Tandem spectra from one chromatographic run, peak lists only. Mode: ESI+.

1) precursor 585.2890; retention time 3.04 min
525.2847; 13,
526.2959; 6,
583.2929; 100,
585.2916; 84

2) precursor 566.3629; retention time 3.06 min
87.0432; 5,
89.0595; 33,
133.0852; 32,
177.1115; 11,
221.1378; 6,
547.3317; 70,
548.3359; 18,
564.3577; 100

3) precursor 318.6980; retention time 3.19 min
80.0541; 17,
87.0422; 7,
89.0592; 100,
102.0681; 26,
111.0727; 7,
120.0770; 6,
124.0815; 31,
133.0847; 98,
142.0880; 6,
146.0945; 5,
155.0990; 14,
177.1115; 57,
199.1277; 8,
221.1381; 17,
240.0637; 4,
243.1458; 5,
265.1616; 4,
283.1091; 6,
301.1185; 6,
302.0987; 6,
317.1917; 5

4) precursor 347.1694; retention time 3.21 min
84.0790; 5,
116.0735; 5,
121.0622; 4,
125.9096; 4,
129.0529; 2,
150.1340; 3,
157.0128; 5,
159.0661; 3,
179.1084; 3,
187.0503; 3,
188.9284; 5,
195.1451; 2,
199.1080; 3,
216.0928; 3,
226.0984; 3,
244.1299; 4,
251.0124; 3,
267.9371; 4,
280.9017; 3,
293.0970; 5,
297.8455; 3,
302.0482; 5,
302.8450; 3,
304.1382; 3,
329.1388; 2,
344.6779; 7,
345.6631; 4,
347.1684; 100

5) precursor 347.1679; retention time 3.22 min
130.0847; 7,
133.0871; 6,
140.1044; 11,
160.0440; 5,
160.9893; 5,
178.1192; 6,
199.0944; 7,
199.1676; 6,
201.9133; 6,
203.1112; 5,
207.0419; 8,
207.0974; 6,
207.1522; 9,
226.1234; 5,
259.0829; 4,
262.0707; 6,
262.0941; 6,
263.0585; 6,
265.1656; 5,
286.9621; 4,
302.1480; 4,
309.1873; 4,
324.1013; 6,
328.0828; 7,
330.1865; 5,
345.1673; 8,
345.2468; 5,
347.1692; 100

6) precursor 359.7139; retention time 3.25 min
89.0613; 95,
90.0626; 18,
113.0584; 11,
121.0523; 11,
122.0641; 20,
124.0833; 12,
133.0854; 75,
144.0758; 58,
145.0821; 11,
152.0584; 12,
153.0637; 12,
166.0888; 100,
177.1124; 54,
188.1047; 15,
190.0316; 13,
203.9275; 15,
217.1122; 14,
221.1380; 20,
233.0652; 11,
254.1433; 11,
261.1064; 14,
262.1263; 17,
318.1631; 18,
338.1800; 16,
351.2031; 39,
351.6988; 28,
357.1753; 11,
358.2096; 15

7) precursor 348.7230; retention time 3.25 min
80.0532; 9,
89.0591; 100,
102.0682; 10,
107.0714; 9,
122.0613; 7,
123.1178; 10,
131.0680; 14,
132.0796; 18,
133.0867; 90,
134.0901; 18,
135.0653; 9,
144.0751; 38,
159.0513; 10,
159.0747; 13,
166.0875; 24,
168.1092; 8,
177.1127; 40,
186.1185; 11,
190.0866; 7,
190.1610; 7,
199.1276; 38,
208.1279; 9,
219.1263; 7,
285.0844; 8,
294.8958; 7,
340.2055; 26,
340.7041; 15,
347.1652; 19

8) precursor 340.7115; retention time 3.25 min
80.0539; 8,
89.0593; 81,
91.0713; 5,
102.0677; 11,
124.0826; 12,
133.0852; 100,
155.0975; 29,
177.1141; 35,
190.1203; 7,
199.1228; 5,
211.0937; 5,
221.1447; 6

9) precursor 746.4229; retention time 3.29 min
79.0543; 2,
89.0592; 2,
111.0359; 2,
126.0542; 2,
129.0564; 2,
171.1168; 2,
204.0845; 3,
214.1164; 2,
215.0373; 2,
256.0922; 4,
261.0283; 2,
281.0009; 2,
304.9913; 2,
315.0666; 2,
399.7808; 2,
458.7498; 2,
481.2210; 2,
487.6742; 3,
510.5485; 2,
581.2797; 2,
585.0679; 2,
650.1312; 2,
656.2957; 2,
695.8739; 3,
743.2461; 2,
743.4888; 4,
744.4480; 2,
746.4263; 100

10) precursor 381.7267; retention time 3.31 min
87.0484; 6,
89.0591; 100,
102.0680; 6,
124.0778; 9,
133.0840; 62,
144.0780; 35,
155.0987; 20,
166.0906; 65,
167.0895; 6,
177.1140; 32,
188.1030; 36,
210.1165; 18,
217.1143; 6,
232.1281; 23,
241.1359; 7,
243.1501; 8,
254.1392; 11,
276.1583; 6,
303.0678; 6,
323.1838; 6,
329.1879; 6,
351.2069; 6,
351.7064; 6,
362.2295; 7,
362.7278; 6,
373.1627; 6,
373.2155; 41,
373.7160; 7

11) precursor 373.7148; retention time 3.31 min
89.0589; 100,
90.0631; 8,
122.0638; 8,
133.0864; 50,
144.0766; 78,
159.0442; 9,
166.0903; 70,
167.0954; 6,
171.0640; 7,
177.1108; 22,
178.1147; 9,
188.1020; 14,
199.1190; 6,
210.1197; 9,
217.1026; 8,
221.1326; 12,
232.1267; 8,
247.1065; 9,
254.1115; 7,
261.0999; 7,
276.1583; 6,
283.1721; 8,
291.0739; 6,
302.1197; 9,
313.3403; 6,
341.0000; 6,
353.0456; 11,
372.1698; 7

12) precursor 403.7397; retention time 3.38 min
89.0578; 41,
103.0375; 13,
133.0866; 100,
134.0885; 9,
144.0773; 26,
163.1041; 9,
166.0898; 60,
177.1113; 64,
188.1045; 52,
193.1432; 9,
199.1214; 23,
210.1163; 24,
217.1051; 17,
221.1371; 18,
232.1312; 42,
243.0142; 9,
254.1365; 34,
283.1692; 10,
298.1724; 12,
298.6752; 12,
301.0369; 9,
309.1978; 11,
373.2147; 24,
384.7305; 15,
395.2269; 31,
395.7310; 25,
401.1941; 13,
401.2592; 22

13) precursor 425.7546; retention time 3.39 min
89.0590; 100,
90.0650; 15,
107.0712; 10,
124.0791; 17,
133.0854; 81,
134.0934; 9,
144.0768; 25,
155.0978; 14,
166.0882; 37,
177.1107; 18,
188.1034; 50,
210.1171; 54,
221.1409; 17,
232.1276; 48,
233.0700; 13,
243.1477; 18,
254.1410; 17,
265.1668; 22,
270.1651; 10,
276.1682; 9,
373.2148; 13,
406.2517; 11,
415.2606; 13,
415.7470; 9,
417.2394; 80,
417.7350; 22,
418.2458; 21,
418.7438; 9

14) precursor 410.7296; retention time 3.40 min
89.0573; 29,
103.0384; 61,
119.0668; 14,
133.0891; 17,
151.0710; 20,
155.0795; 15,
173.0777; 28,
175.0933; 15,
177.1131; 28,
188.1027; 22,
192.0655; 15,
199.1206; 19,
221.1401; 18,
225.0788; 14,
235.1204; 22,
254.1357; 16,
255.9799; 15,
263.1541; 14,
265.0764; 17,
275.1475; 18,
279.0651; 22,
305.1561; 20,
357.1649; 15,
369.1830; 21,
399.7194; 16,
402.1834; 17,
408.1644; 18,
409.1454; 100

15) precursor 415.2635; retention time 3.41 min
87.0434; 5,
89.0594; 100,
103.0379; 9,
133.0852; 96,
135.0818; 5,
142.0872; 4,
144.0744; 7,
155.0972; 14,
166.0924; 17,
175.0929; 7,
177.1123; 33,
186.1211; 7,
188.1016; 22,
210.1166; 11,
221.1397; 27,
222.1450; 9,
232.1340; 12,
243.1539; 6,
257.0593; 5,
265.1636; 9,
287.0477; 4,
301.1091; 4,
309.1875; 5,
328.9246; 5,
378.2305; 5,
406.2475; 12,
413.2084; 18,
413.7104; 15

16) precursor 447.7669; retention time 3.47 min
87.0397; 15,
89.0576; 75,
99.9863; 12,
102.0671; 25,
103.0355; 18,
122.0659; 18,
131.0695; 33,
133.0857; 100,
164.1090; 11,
166.0896; 31,
177.1134; 63,
186.1293; 11,
188.1038; 53,
193.0518; 22,
199.1267; 12,
207.0429; 11,
210.1149; 40,
217.1205; 10,
254.1471; 38,
265.1599; 16,
271.0694; 11,
291.1744; 11,
320.1883; 12,
366.7370; 11,
417.4936; 11,
436.7710; 14,
437.2833; 12,
439.2542; 77

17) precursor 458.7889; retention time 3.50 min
89.0595; 100,
90.0592; 5,
111.0731; 4,
117.0880; 6,
133.0850; 75,
134.0888; 10,
144.0779; 18,
155.0994; 24,
156.0818; 7,
164.1038; 7,
166.0922; 29,
168.1059; 7,
175.0957; 5,
177.1133; 56,
178.1143; 5,
188.1056; 19,
199.1227; 21,
210.1173; 13,
221.1372; 25,
232.1259; 15,
243.1524; 12,
254.1390; 10,
265.1609; 5,
276.1584; 7,
439.2593; 7,
450.2752; 11,
456.2592; 6,
457.2348; 43

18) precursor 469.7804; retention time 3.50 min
89.0600; 100,
113.0565; 7,
133.0841; 86,
144.0728; 10,
165.9374; 12,
166.0924; 53,
177.1111; 45,
188.1038; 80,
199.1241; 21,
210.1163; 39,
221.1359; 22,
232.1275; 12,
254.1353; 30,
274.1738; 7,
276.1557; 15,
277.1599; 8,
320.1800; 12,
417.2343; 9,
439.2536; 15,
441.2703; 8,
447.2332; 10,
450.2691; 12,
458.7947; 10,
459.2897; 9,
461.2642; 89,
461.7292; 8,
461.7693; 33,
469.7751; 30

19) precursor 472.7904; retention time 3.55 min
80.0541; 7,
89.0599; 94,
102.0685; 13,
107.0714; 4,
111.0700; 8,
124.0793; 20,
133.0847; 100,
134.0879; 10,
144.0756; 4,
146.0933; 11,
147.0599; 4,
149.0260; 8,
151.0981; 5,
155.0997; 53,
161.0355; 4,
164.1060; 8,
177.1113; 59,
198.8868; 4,
199.1236; 18,
203.1487; 4,
221.1382; 33,
263.1465; 5,
265.1704; 9,
309.1852; 6,
353.1635; 5,
430.7987; 6,
450.2260; 5,
461.7552; 7

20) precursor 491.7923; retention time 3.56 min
80.0527; 11,
87.0437; 11,
89.0586; 51,
103.0370; 11,
133.0850; 100,
144.0768; 7,
166.0896; 8,
173.0802; 11,
177.1144; 44,
188.1010; 27,
193.0465; 35,
210.1154; 21,
221.1376; 10,
232.1294; 12,
243.1575; 8,
251.0899; 9,
253.1257; 7,
261.1274; 18,
265.1683; 16,
277.0948; 12,
287.1445; 7,
298.6762; 8,
349.1826; 8,
475.2194; 35,
483.2787; 32,
483.7854; 15,
484.2818; 17,
490.2390; 9

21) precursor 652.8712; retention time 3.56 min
87.0437; 47,
89.0580; 88,
95.0501; 37,
107.0732; 30,
121.0657; 29,
127.0849; 29,
133.0846; 100,
155.0656; 31,
177.1128; 71,
261.1230; 38,
287.1538; 60,
350.1871; 63,
375.1997; 42,
459.7599; 30,
503.7934; 40,
565.6047; 32,
569.8336; 45,
596.7225; 29,
597.8849; 37,
630.8615; 30,
636.3848; 32,
641.8766; 30,
642.3961; 37,
642.9135; 42,
644.3597; 82,
644.8582; 67,
645.3626; 59,
650.8967; 45

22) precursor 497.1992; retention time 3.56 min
88.0482; 6,
89.0587; 80,
103.0361; 16,
107.0712; 8,
133.0845; 43,
134.0849; 10,
146.0910; 9,
155.0991; 11,
166.0910; 6,
177.1117; 46,
178.1172; 8,
190.1218; 6,
195.0573; 6,
195.0928; 8,
199.1298; 11,
210.1198; 7,
221.1366; 22,
243.1544; 12,
251.0858; 6,
439.7602; 6,
462.2607; 9,
487.7955; 7,
490.2671; 11,
490.7679; 11,
494.2746; 79,
494.7703; 37,
495.2686; 11,
497.1962; 100

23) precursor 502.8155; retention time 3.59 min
80.0549; 8,
87.0423; 11,
89.0585; 60,
91.0739; 5,
102.0666; 9,
103.0394; 5,
117.0901; 5,
124.0804; 6,
131.0697; 6,
133.0851; 100,
144.0755; 21,
146.0951; 7,
155.0985; 11,
166.0921; 23,
175.0968; 10,
177.1127; 42,
178.1122; 6,
188.1035; 30,
199.1266; 25,
221.1389; 29,
232.1299; 9,
243.1516; 16,
254.1501; 6,
265.1645; 14,
283.1708; 8,
494.2972; 6,
494.7966; 5,
501.2647; 32

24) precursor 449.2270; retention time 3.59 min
84.0801; 12,
85.0849; 4,
87.0459; 4,
101.1081; 4,
109.0587; 3,
129.0796; 4,
129.1014; 20,
130.0836; 7,
144.0717; 3,
154.0637; 3,
159.0414; 12,
165.1461; 4,
177.0569; 5,
195.0643; 9,
207.0652; 69,
208.0665; 10,
209.0774; 3,
234.0790; 3,
243.1689; 4,
257.1212; 3,
276.1336; 5,
303.1238; 8,
304.1341; 4,
322.1405; 3,
379.2890; 3,
447.2414; 4,
449.2242; 100

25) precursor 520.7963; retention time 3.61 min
89.0608; 100,
103.0389; 30,
117.0921; 11,
121.1021; 10,
133.0827; 76,
155.1007; 15,
166.0887; 14,
173.0794; 10,
175.1004; 13,
177.1145; 60,
182.1026; 9,
188.1034; 9,
193.0514; 23,
195.0932; 9,
218.1098; 10,
233.0695; 13,
239.1251; 10,
243.1436; 17,
254.1429; 13,
362.2319; 12,
409.0197; 10,
436.8082; 12,
457.5344; 11,
496.9482; 10,
512.2805; 28,
513.3503; 10,
519.2384; 14,
520.7902; 45

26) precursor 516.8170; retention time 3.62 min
87.0445; 16,
89.0586; 95,
90.0685; 11,
102.0664; 11,
117.0918; 9,
123.8461; 5,
124.0800; 15,
133.0845; 100,
134.0900; 8,
144.0772; 15,
149.0259; 14,
155.0996; 18,
164.1025; 11,
177.1121; 74,
178.1148; 8,
193.0481; 22,
199.1242; 29,
221.1426; 27,
237.0770; 6,
238.1475; 5,
243.1565; 8,
261.1249; 5,
265.1620; 6,
286.1231; 6,
459.2777; 6,
469.6851; 5,
505.8133; 6,
515.2554; 6

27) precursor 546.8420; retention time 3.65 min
87.0430; 17,
89.0594; 68,
90.0614; 6,
117.0902; 7,
124.0839; 6,
133.0851; 100,
134.0871; 8,
144.0771; 11,
146.0911; 11,
166.0892; 12,
167.0935; 6,
175.0967; 8,
177.1123; 58,
188.1018; 19,
193.0494; 6,
195.1263; 6,
199.1245; 11,
210.1205; 7,
221.1369; 34,
232.1271; 20,
243.1487; 16,
252.1640; 8,
254.1433; 11,
265.1697; 17,
276.1555; 15,
353.2245; 8,
371.2242; 10,
545.2903; 48

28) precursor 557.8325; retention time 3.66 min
89.0593; 57,
133.0849; 100,
166.0871; 11,
177.1120; 75,
188.1004; 17,
210.1147; 15,
221.1374; 28,
232.1274; 45,
243.1481; 14,
298.1685; 12,
309.1916; 13,
320.1809; 17,
339.7192; 17,
397.2442; 12,
439.3573; 12,
457.3681; 17,
503.3295; 14,
538.3227; 16,
546.8349; 31,
547.3484; 15,
549.3185; 72,
549.8221; 38,
550.3337; 18,
555.2106; 31,
555.3618; 12,
556.2104; 18,
556.2723; 22,
557.8281; 65

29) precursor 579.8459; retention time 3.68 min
89.0596; 47,
133.0850; 60,
144.0775; 20,
149.0227; 13,
166.0926; 21,
177.1096; 27,
188.1057; 11,
193.0489; 87,
199.1263; 14,
210.1142; 10,
221.1380; 22,
232.1282; 24,
237.0773; 16,
254.1427; 26,
276.1570; 16,
371.2299; 11,
397.2396; 12,
525.2832; 9,
563.2586; 27,
564.2711; 17,
568.8516; 29,
569.3522; 10,
571.3334; 39,
571.8383; 33,
572.3481; 12,
577.3749; 17,
577.8698; 10,
579.8438; 100

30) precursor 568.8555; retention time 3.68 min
87.0449; 13,
89.0588; 91,
103.0386; 5,
131.0695; 5,
133.0846; 100,
134.0868; 11,
144.0793; 5,
155.0973; 8,
159.1021; 5,
166.0862; 11,
168.1057; 4,
175.0971; 6,
177.1112; 48,
178.1127; 7,
188.1036; 19,
210.1160; 16,
221.1366; 24,
232.1260; 9,
243.1500; 7,
254.1410; 5,
265.1626; 11,
276.1584; 7,
287.1717; 5,
295.6921; 6,
296.6969; 7,
327.1938; 5,
560.3441; 11,
567.2969; 36

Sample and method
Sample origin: Homo sapiens
MS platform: maXis impact HD
Preparation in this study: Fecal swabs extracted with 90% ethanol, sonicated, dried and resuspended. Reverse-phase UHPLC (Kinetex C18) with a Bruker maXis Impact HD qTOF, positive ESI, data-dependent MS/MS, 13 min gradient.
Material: stool (fecal swab)
Method: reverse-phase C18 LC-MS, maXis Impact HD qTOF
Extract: 90% ethanol-water
Title: American Gut Phase 1 - Metabolomics
Keywords: human, stool, fecal, metabolome
